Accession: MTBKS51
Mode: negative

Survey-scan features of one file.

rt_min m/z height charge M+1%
0.32 348.787 2.0e0 - -
0.33 146.934 1.6e1 - -
0.36 105.930 5.1e0 - -
0.36 197.888 2.0e0 - -
0.38 206.973 2.3e1 - -
0.39 183.013 1.9e1 - -
0.39 161.898 6.1e0 - -
0.39 104.930 4.1e0 - -
0.39 191.925 2.0e0 - -
0.40 174.875 6.1e0 - -
0.41 159.890 9.3e0 - -
0.41 138.008 3.0e0 - -
0.41 160.891 3.0e0 - -
0.41 461.748 2.0e0 - -
0.42 162.894 1.1e1 - -
0.42 118.994 9.1e0 - -
0.42 525.694 3.0e0 - -
0.43 134.982 1.1e1 - -
0.45 102.949 2.5e1 - -
0.45 103.918 1.2e1 - -
0.45 128.925 4.1e0 - -
0.47 134.987 1.3e1 - -
0.47 150.913 7.4e0 - -
0.47 115.918 3.0e0 - -
0.49 206.971 2.1e1 - -
0.49 205.900 4.1e0 - -
0.49 219.876 2.0e0 - -
0.50 156.895 5.1e0 - -
0.50 420.798 3.0e0 - -
0.52 183.008 1.7e1 - -
0.52 103.918 1.0e1 - -
0.54 116.927 1.6e1 - -
0.55 146.933 1.2e1 - -
0.55 100.925 3.0e0 - -
0.55 187.848 2.0e0 - -
0.58 387.794 3.0e0 - -
0.58 158.882 3.0e0 - -
0.59 156.891 5.1e0 - -
0.60 102.947 2.9e1 - -
0.60 145.928 1.2e1 - -
0.60 217.856 7.1e0 - -
0.64 424.766 4.1e0 - -
0.65 174.879 8.1e0 - -
0.66 118.991 1.8e1 - -
0.67 178.975 1.7e1 - -
0.67 134.985 1.7e1 - -
0.67 158.887 3.0e0 - -
0.71 558.857 4.0e1 - -
0.71 766.813 3.0e1 - -
0.71 864.797 2.8e1 - -
0.71 896.752 2.2e1 - -
0.72 619.861 3.9e1 - -
0.72 422.873 3.5e1 - -
0.72 1135.720 3.1e1 - -
0.72 118.964 3.0e1 - -
0.72 292.926 2.6e1 - -
0.72 458.867 2.6e1 - -
0.72 1087.782 2.5e1 - -
0.72 804.745 2.1e1 - -
0.72 1151.699 1.8e1 - -
0.72 785.799 1.4e1 - -
0.73 793.768 3.5e1 - -
0.73 1349.689 2.9e1 - -
0.73 788.758 2.0e1 - -
0.73 552.831 1.7e1 - -
0.73 262.921 1.6e1 - -
0.73 657.833 1.3e1 - -
0.73 833.803 1.2e1 - -
0.75 588.805 2.9e1 - -
0.85 115.000 3.7e1 - -
0.85 472.744 3.1e1 - -
0.88 187.978 1.9e1 - -
0.89 153.996 3.5e1 - -
0.90 705.944 1.6e1 - -
0.91 135.028 3.5e1 - -
0.91 149.910 2.1e1 - -
0.93 360.712 3.8e1 - -
0.94 956.065 3.7e1 - -
0.94 275.976 3.6e1 - -
0.95 469.013 4.1e1 - -
0.95 117.018 1.9e1 - -
0.96 461.970 3.9e1 - -
0.97 589.934 4.1e1 - -
0.97 195.901 3.7e1 - -
1.00 738.908 3.8e1 - -
1.00 992.017 2.1e1 - -
1.00 624.908 1.9e1 - -
1.00 322.857 1.8e1 - -
1.01 764.836 1.8e1 - -
1.01 561.912 3.9e1 - -
1.01 612.939 3.3e1 - -
1.01 224.801 2.6e1 - -
1.01 122.891 8.1e0 - -
1.02 697.827 3.7e1 - -
1.02 477.015 1.9e1 - -
1.02 119.032 7.1e0 - -
1.03 507.972 2.1e1 - -
1.03 526.941 1.3e1 - -
1.03 1086.865 1.1e1 - -
1.04 323.020 3.7e1 - -
1.04 129.017 2.1e1 - -
1.04 248.844 1.8e1 - -
1.04 112.987 1.5e1 - -
1.04 509.955 1.5e1 - -
1.04 503.134 1.4e1 - -
1.04 116.006 8.6e0 - -
1.05 137.010 3.4e1 - -
1.05 951.920 2.0e1 - -
1.05 662.846 1.6e1 - -
1.05 604.998 1.6e1 - -
1.05 452.022 8.1e0 - -
1.05 421.710 7.1e0 - -
1.06 674.835 2.3e1 - -
1.06 712.767 1.1e1 - -
1.06 134.867 8.1e0 - -
1.07 142.994 3.1e1 - -
1.07 337.078 1.6e1 - -
1.07 605.020 1.4e1 - -
1.07 135.970 1.3e1 - -
1.07 162.837 1.1e1 - -
1.07 152.891 1.6e1 - -
1.07 991.998 1.3e1 - -
1.07 383.750 1.1e1 - -
1.08 247.839 2.6e1 - -
1.08 656.942 5.1e0 - -
1.10 618.946 1.7e1 - -
1.10 601.125 1.1e1 - -
1.11 538.919 2.3e1 - -
1.11 331.997 1.5e1 - -
1.12 606.071 3.5e1 - -
1.12 259.016 3.0e1 - -
1.12 248.850 2.0e1 - -
1.12 112.986 1.5e1 - -
1.12 574.964 1.4e1 - -
1.13 535.034 2.8e1 - -
1.13 392.025 2.7e1 - -
1.13 152.898 2.3e1 - -
1.13 116.927 1.4e1 - -
1.13 196.885 5.1e0 - -
1.14 832.002 8.1e0 - -
1.14 242.079 5.1e0 - -
1.15 606.060 1.8e1 - -
1.15 436.033 1.2e1 - -
1.17 562.014 1.7e1 - -
1.17 135.965 1.6e1 - -
1.17 507.967 1.3e1 - -
1.18 307.079 3.2e1 - -
1.18 173.009 1.2e1 - -
1.18 322.857 8.1e0 - -
1.18 389.299 7.1e0 - -
1.18 159.888 5.2e0 - -
1.18 587.908 4.1e0 - -
1.18 535.026 2.7e1 - -
1.18 777.068 2.2e1 - -
1.18 509.950 1.3e1 - -
1.18 927.957 4.1e0 - -
1.19 288.060 2.4e1 - -
1.19 488.974 2.3e1 - -
1.19 632.963 1.4e1 - -
1.19 651.073 8.1e0 - -
1.20 143.045 2.2e1 - -
1.20 128.030 1.9e1 - -
1.20 799.048 1.6e1 - -
1.20 146.042 1.2e1 - -
1.20 695.103 8.8e0 - -
1.20 555.907 6.1e0 - -
1.21 341.102 2.8e1 - -
1.21 1085.136 1.5e1 - -
1.21 425.993 1.3e1 - -
1.21 493.950 1.2e1 - -
1.21 134.914 7.1e0 - -
1.21 800.009 7.1e0 - -
1.21 111.008 6.1e0 - -
1.22 307.073 3.1e1 - -
1.22 128.034 2.3e1 - -
1.22 495.912 1.7e1 - -
1.22 362.858 1.2e1 - -
1.23 604.020 2.0e1 - -
1.23 467.980 1.8e1 - -
1.23 404.042 1.1e1 - -
1.23 325.886 9.0e0 - -
1.23 207.909 6.5e0 - -
1.23 456.953 2.6e1 - -
1.23 183.011 1.8e1 - -
1.23 173.005 1.0e1 - -
1.23 399.948 1.0e1 - -
1.24 771.027 2.1e1 - -
1.24 592.878 1.0e1 - -
1.24 289.937 5.8e0 - -
1.24 102.947 5.1e0 - -
1.25 160.009 1.1e1 - -
1.26 330.030 1.1e1 - -
1.26 920.965 9.1e0 - -
1.26 255.088 5.1e0 - -
1.27 452.031 2.0e1 - -
1.27 195.032 1.2e1 - -
1.27 788.006 1.1e1 - -
1.28 152.897 1.9e1 - -
1.28 524.916 1.1e1 - -
1.28 354.057 1.0e1 - -
